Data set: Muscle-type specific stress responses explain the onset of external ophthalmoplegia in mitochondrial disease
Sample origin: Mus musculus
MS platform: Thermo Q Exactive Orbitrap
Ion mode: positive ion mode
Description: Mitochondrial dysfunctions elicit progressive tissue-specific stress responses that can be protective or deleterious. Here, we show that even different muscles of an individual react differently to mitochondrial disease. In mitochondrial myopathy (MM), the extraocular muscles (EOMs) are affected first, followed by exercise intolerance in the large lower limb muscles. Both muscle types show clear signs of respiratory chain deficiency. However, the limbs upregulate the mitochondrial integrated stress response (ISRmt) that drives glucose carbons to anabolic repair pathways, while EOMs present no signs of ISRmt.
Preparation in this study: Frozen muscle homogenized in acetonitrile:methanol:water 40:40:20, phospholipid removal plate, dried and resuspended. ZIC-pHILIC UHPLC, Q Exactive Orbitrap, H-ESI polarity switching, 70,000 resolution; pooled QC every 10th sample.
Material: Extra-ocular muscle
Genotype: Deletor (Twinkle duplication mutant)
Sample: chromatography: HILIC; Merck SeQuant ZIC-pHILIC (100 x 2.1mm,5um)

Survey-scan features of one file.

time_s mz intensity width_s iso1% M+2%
723 216.087 4.6e5 8 - -
723 109.028 2.1e5 13 - -
723 204.134 1.2e5 15 - -
723 152.071 8.5e4 25 - -
723 67.029 8.2e4 70 - -
724 207.005 1.6e5 15 - -
724 490.995 1.2e5 15 - -
725 276.155 2.4e5 13 - -
725 175.083 1.5e5 12 - -
725 210.998 1.4e5 16 - -
727 74.071 9.7e5 45 - -
728 447.068 6.0e5 11 9 -
728 97.040 2.6e5 164 - -
728 218.984 2.4e5 19 - -
728 98.984 1.9e5 12 - -
728 204.087 9.0e4 21 - -
728 191.066 8.6e4 8 - -
729 200.975 6.2e5 16 - -
729 144.102 5.9e5 11 - -
729 505.176 3.0e5 20 - -
729 603.153 2.8e5 15 33 -
729 320.933 2.7e5 14 - -
729 203.007 1.8e5 18 - -
729 157.011 1.7e5 9 - -
729 469.049 1.5e5 8 - -
729 223.075 1.1e5 12 - -
729 58.021 1.0e5 20 - -
729 308.074 9.4e4 12 - -
730 278.064 9.7e5 20 7 -
730 304.162 7.6e5 13 14 -
730 74.060 4.9e5 217 - -
730 298.952 3.8e5 12 - -
730 58.022 3.0e5 20 - -
730 273.037 2.8e5 11 - -
730 276.970 1.7e5 11 - -
730 158.165 1.2e5 13 - -
730 217.950 1.2e5 15 - -
730 266.042 9.4e4 11 - -
730 219.134 8.8e4 9 - -
730 338.902 8.6e4 11 - -
730 326.116 8.1e4 11 - -
731 240.925 6.4e5 18 - -
731 402.978 3.9e5 11 - -
731 487.166 3.8e5 18 23 -
731 219.005 3.0e5 12 - -
731 225.016 2.7e5 14 - -
731 240.967 2.2e5 23 - -
731 58.572 1.9e5 16 - -
731 118.082 1.3e5 23 - -
731 550.234 1.3e5 19 - -
731 214.969 1.1e5 31 - -
731 418.910 1.0e5 11 - -
731 504.192 8.9e4 40 - -
731 683.161 8.5e4 11 - -
731 360.883 8.2e4 14 - -
732 305.001 1.5e6 13 - -
732 313.029 4.6e5 13 - -
732 158.149 3.0e5 9 - -
732 346.027 1.7e5 12 - -
732 244.896 1.6e5 22 - -
732 163.060 1.4e5 16 - -
732 291.048 9.7e4 11 - -
732 237.016 9.0e4 12 - -
734 232.140 9.6e5 13 - -
734 293.084 6.3e5 9 11 -
734 335.011 1.1e5 13 - -
734 342.915 1.1e5 15 - -
734 255.131 1.1e5 9 - -
734 124.938 9.7e4 36 - -
735 611.140 3.7e5 16 - -
735 647.117 3.3e5 15 - -
735 382.866 2.7e5 16 - -
735 424.960 2.4e5 13 - -
735 584.089 1.6e5 11 - -
735 738.245 1.4e5 9 - -
735 404.847 1.2e5 15 - -
735 193.095 1.0e5 8 - -
735 625.135 8.8e4 15 - -
735 405.009 8.7e4 13 - -
736 262.907 1.0e6 20 - -
736 549.140 4.8e5 15 24 -
736 427.095 3.9e5 13 23 -
736 236.073 2.6e5 35 - -
736 449.077 1.9e5 9 - -
736 250.051 1.7e5 11 - -
736 118.083 1.4e5 23 - -
736 306.939 1.0e5 23 - -
736 589.044 9.6e4 11 - -
737 105.042 8.2e5 18 - -
737 633.122 1.4e5 15 - -
737 471.059 9.1e4 8 - -
738 205.957 1.5e5 26 - -
738 669.098 8.6e4 14 - -
738 612.143 8.3e4 16 - -
739 183.975 9.1e5 32 - -
739 284.889 5.6e5 22 - -
739 306.871 3.6e5 20 - -
739 291.130 1.5e5 13 - -
739 328.853 1.3e5 15 - -
739 239.932 9.4e4 25 - -
739 346.863 8.2e4 12 - -
742 174.149 2.5e5 23 - -
742 226.930 1.6e5 39 - -
742 252.993 1.3e5 13 - -
742 346.889 1.1e5 22 - -
743 274.975 1.0e5 15 - -
743 166.934 9.3e4 21 - -
744 245.949 1.7e5 36 - -
745 106.972 2.2e6 15 - -
745 104.071 1.9e6 12 - -
745 226.904 1.9e6 39 - -
745 61.040 5.0e5 66 - -
745 200.041 2.6e5 46 - -
745 89.107 9.6e4 75 - -
747 323.011 8.1e5 13 8 -
747 248.912 4.8e5 35 - -
747 152.057 2.5e5 11 - -
747 344.993 1.5e5 13 - -
747 562.859 9.2e4 32 - -
747 295.996 8.6e4 18 - -
748 244.079 1.5e6 15 8 -
748 408.029 4.6e5 12 - -
748 383.116 3.0e5 9 - -
748 310.913 2.6e5 38 - -
748 225.035 2.2e5 12 - -
748 332.894 2.1e5 36 - -
748 299.085 1.2e5 9 - -
748 371.017 1.1e5 12 - -
748 136.048 8.6e4 28 - -
748 274.014 8.2e4 11 - -
748 300.037 8.1e4 15 - -
749 364.065 1.6e6 13 10 2
749 386.047 1.0e6 12 10 -
749 309.017 5.0e5 14 - -
749 430.011 2.0e5 12 - -
749 198.097 1.6e5 13 - -
749 128.946 1.6e5 13 - -
749 394.895 1.0e5 20 - -
749 388.957 9.3e4 12 - -
749 560.963 8.5e4 12 - -
750 59.061 1.5e6 6 - -
750 277.103 2.5e5 9 - -
750 500.859 1.3e5 36 - -
751 128.959 3.1e5 7 - -
751 622.963 1.2e5 15 - -
752 127.039 2.3e5 11 - -
752 228.922 2.3e5 12 - -
752 485.064 1.9e5 11 - -
752 207.005 1.2e5 11 - -
752 275.103 9.1e4 18 - -
754 684.255 1.2e6 20 30 -
754 278.063 1.2e6 11 7 -
754 178.059 9.4e5 28 7 -
754 225.016 4.4e5 11 - -
754 128.948 3.9e5 16 - -
754 104.008 3.6e5 45 - -
754 350.156 3.3e5 11 21 -
754 773.193 2.6e5 14 - -
754 472.965 2.5e5 11 - -
754 388.983 2.1e5 12 - -
754 424.959 1.8e5 12 - -
754 98.984 1.0e5 14 - -
754 469.020 9.3e4 11 - -
754 256.175 8.9e4 59 - -
754 455.025 8.8e4 9 - -
755 104.071 1.5e6 14 - -
755 349.062 1.4e6 11 12 -
755 689.210 1.3e6 16 26 8
755 105.042 1.2e6 44 6 -
755 148.060 1.1e6 11 5 -
755 326.983 1.1e6 12 8 -
755 266.897 8.4e5 39 - -
755 371.044 7.8e5 9 12 -
755 206.941 4.7e5 12 - -
755 393.026 4.1e5 9 - -
755 140.068 3.0e5 23 - -
755 216.067 2.3e5 36 - -
755 263.087 2.3e5 12 - -
755 442.901 2.1e5 29 - -
755 346.027 2.0e5 9 - -
755 410.965 1.6e5 8 - -
755 288.943 1.5e5 11 - -
755 667.229 1.4e5 18 - -
755 212.212 1.3e5 146 - -
755 415.008 1.2e5 9 - -
755 446.941 8.3e4 12 - -
756 287.087 2.1e5 11 - -
756 494.947 1.1e5 11 - -
756 460.840 8.7e4 32 - -
757 176.165 1.5e5 21 - -
757 354.876 1.5e5 36 - -
757 432.947 1.0e5 11 - -
757 711.191 1.0e5 22 - -
757 209.973 1.0e5 34 - -
757 169.980 9.2e4 33 - -
758 190.954 1.4e5 29 - -
758 416.877 1.4e5 36 - -
758 227.100 1.0e5 12 - -
758 286.990 9.1e4 12 - -
759 147.998 4.3e5 47 - -
759 128.957 4.2e5 20 - -
759 128.958 4.0e5 38 - -
759 130.958 3.6e5 38 - -
759 270.894 3.1e5 35 - -
759 332.869 2.6e5 34 - -
759 205.118 1.7e5 12 - -
759 235.921 1.7e5 29 - -
759 438.859 1.1e5 31 - -
759 249.082 1.1e5 12 - -
759 128.992 1.1e5 29 - -
759 615.157 1.0e5 13 - -
761 402.882 5.2e5 27 - -
761 307.083 3.0e5 11 38 -
761 328.152 2.6e5 44 - -
761 657.122 2.2e5 11 30 -
761 186.944 1.9e5 47 - -
761 128.961 1.4e5 31 - -
761 273.167 1.4e5 47 - -
761 667.082 1.2e5 15 - -
761 570.846 9.4e4 28 - -
762 380.900 8.8e5 31 8 -
762 274.936 7.9e5 38 - -
762 424.864 2.3e5 24 - -
762 308.886 9.1e4 31 - -
763 212.936 1.2e6 35 - -
763 613.159 7.7e5 14 23 -
763 380.874 5.2e5 28 - -
763 464.883 4.4e5 27 - -
763 548.865 2.8e5 26 - -
763 292.908 1.4e5 25 - -
763 584.841 1.0e5 33 - -
763 679.104 9.9e4 13 - -
763 694.846 9.3e4 27 - -
764 526.883 5.3e5 31 - -
764 635.141 3.1e5 14 24 -
764 446.846 1.9e5 25 - -
764 226.936 1.3e5 32 - -
764 136.950 8.7e4 29 - -
764 143.118 8.6e4 20 - -
765 340.882 1.9e6 28 4 3
765 318.900 1.4e6 29 4 3
765 252.928 1.1e6 31 - -
765 358.918 4.5e5 32 - -
765 208.939 4.3e5 33 - -
765 128.949 4.0e5 24 - -
765 486.865 2.7e5 21 - -
765 268.893 2.2e5 31 - -
765 358.892 2.1e5 21 - -
765 610.865 1.7e5 28 - -
765 632.847 1.3e5 27 - -
765 310.887 1.0e5 34 - -
766 59.061 1.7e6 31 - -
766 203.956 1.6e5 49 - -
766 170.950 1.3e5 41 - -
766 236.922 1.1e5 29 - -
766 371.036 1.0e5 32 - -
766 716.828 8.4e4 21 - -
768 58.065 2.0e5 11 - -
768 215.125 1.7e5 53 - -
769 83.060 2.1e6 9 - -
769 104.071 1.4e6 60 - -
769 242.642 7.4e5 11 24 -
769 150.091 7.1e5 21 - -
769 202.922 3.2e5 38 - -
769 522.841 8.1e4 31 - -
771 203.223 1.6e5 202 - -
771 118.091 1.6e5 41 - -
771 297.922 8.5e4 34 - -
774 162.929 2.2e5 42 - -
777 120.972 1.1e5 40 - -
778 58.065 1.9e5 20 - -
779 83.060 2.1e6 89 - -
779 96.957 1.1e5 52 - -
781 128.950 2.3e5 5 - -
782 78.956 6.4e5 9 - -
782 118.083 1.4e5 17 - -
785 137.984 2.0e5 73 - -
785 122.006 1.4e5 73 - -
787 360.012 1.0e5 9 - -
788 61.040 4.0e5 6 - -
788 250.892 3.9e5 31 - -
788 338.030 1.7e5 12 - -
788 150.128 1.4e5 28 - -
788 128.950 1.1e5 7 - -
788 356.856 1.0e5 26 - -
788 334.874 9.5e4 27 - -
789 82.053 5.1e5 161 - -
789 290.884 3.2e5 27 - -
789 133.080 2.5e5 5 - -
794 184.920 7.2e5 30 - -
794 61.040 4.0e5 8 - -
794 242.878 1.3e5 24 - -
794 312.892 1.2e5 24 - -
794 204.913 1.1e5 11 - -
795 114.066 1.9e6 15 - -
795 260.197 3.8e5 13 13 -
795 220.896 1.5e5 25 - -
795 202.886 1.2e5 26 - -
795 228.910 8.7e4 27 - -
795 270.885 8.0e4 9 - -
796 142.939 3.8e5 9 - -
797 164.921 3.7e5 9 - -
797 180.894 2.5e5 11 - -
797 205.155 2.2e5 15 11 -
797 158.913 1.9e5 11 - -
797 183.965 1.3e5 9 - -
797 220.887 1.2e5 10 - -
797 286.859 1.1e5 10 - -
798 349.054 1.2e5 53 - -
800 84.911 1.1e5 36 - -
800 302.833 8.9e4 8 - -
801 61.040 3.9e5 7 - -
801 196.868 1.7e5 11 - -
803 146.926 3.0e5 33 - -
803 464.081 1.7e5 12 - -
804 200.894 7.3e5 33 - -
804 180.904 3.4e5 28 - -
804 266.866 3.3e5 19 - -
804 306.858 1.7e5 19 - -
804 188.116 1.4e5 5 - -
804 236.870 1.2e5 15 - -
804 158.165 9.5e4 186 - -
806 158.922 4.2e5 31 - -
806 322.832 1.6e5 18 - -
806 202.892 1.2e5 33 - -
806 218.860 1.1e5 18 - -
806 258.852 1.0e5 17 - -
806 178.903 9.1e4 31 - -
806 328.866 8.6e4 20 - -
808 244.884 9.7e4 24 - -
809 58.065 1.9e5 19 - -
810 122.946 3.2e5 63 - -
811 338.806 1.7e5 34 - -
813 282.840 4.8e5 36 - -
813 196.878 4.0e5 37 - -
813 80.954 2.8e5 47 - -
814 118.082 1.1e5 26 - -
815 234.834 1.5e5 39 - -
817 76.076 9.8e4 30 - -
819 118.082 1.4e5 32 - -
819 284.838 1.1e5 34 - -
819 160.895 8.9e4 24 - -
821 232.040 8.5e4 58 - -
822 344.840 1.1e5 33 - -
822 156.042 1.1e5 39 - -
823 114.066 2.0e6 15 - -
823 162.899 1.3e6 49 - -
826 58.065 2.0e5 11 - -
826 176.894 9.2e4 44 - -
826 252.806 8.3e4 32 - -
827 218.866 2.8e5 38 - -
827 277.095 1.7e5 76 - -
827 290.800 9.8e4 34 - -
827 522.770 9.0e4 34 - -
828 298.814 1.1e6 37 - -
828 61.040 4.3e5 15 - -
828 360.814 2.8e5 36 - -
828 398.770 1.6e5 27 - -
828 322.858 1.4e5 36 - -
828 422.814 8.2e4 28 - -
829 176.165 2.5e5 21 - -
829 214.850 1.8e5 38 - -
829 176.885 1.6e5 6 - -
829 378.786 1.5e5 30 - -
830 216.868 1.2e6 40 - -
830 174.896 6.1e5 51 - -
830 340.830 1.2e5 30 - -
830 161.905 1.2e5 41 - -
832 314.787 1.1e6 30 3 -
832 250.051 8.0e5 68 - -
832 212.852 6.7e5 43 - -
832 175.144 4.5e5 15 - -
832 260.858 4.3e5 40 - -
832 180.872 4.0e5 32 - -
832 300.812 3.3e5 37 - -
832 74.098 2.5e5 4 - -
832 460.770 1.6e5 32 - -
832 140.918 1.3e5 31 - -
832 94.933 1.1e5 20 - -
832 262.856 1.0e5 34 - -
832 372.752 9.2e4 21 - -
832 356.778 8.4e4 26 - -
832 462.768 8.2e4 32 - -
833 96.928 1.8e6 23 - -
833 104.071 1.1e6 37 - -
833 276.832 1.0e6 31 3 29
833 79.990 7.9e5 52 - -
833 138.919 6.6e5 26 - -
833 376.788 4.6e5 30 - -
833 136.022 4.3e5 52 - -
833 338.832 3.9e5 32 - -
833 354.780 3.0e5 32 - -
833 250.808 2.7e5 34 - -
833 234.865 1.1e5 38 - -
833 622.727 9.8e4 36 - -
833 118.092 9.5e4 34 - -
834 238.876 1.7e5 33 - -
834 98.926 8.4e4 33 - -
835 232.842 1.0e6 31 - -
835 316.785 3.9e5 30 - -
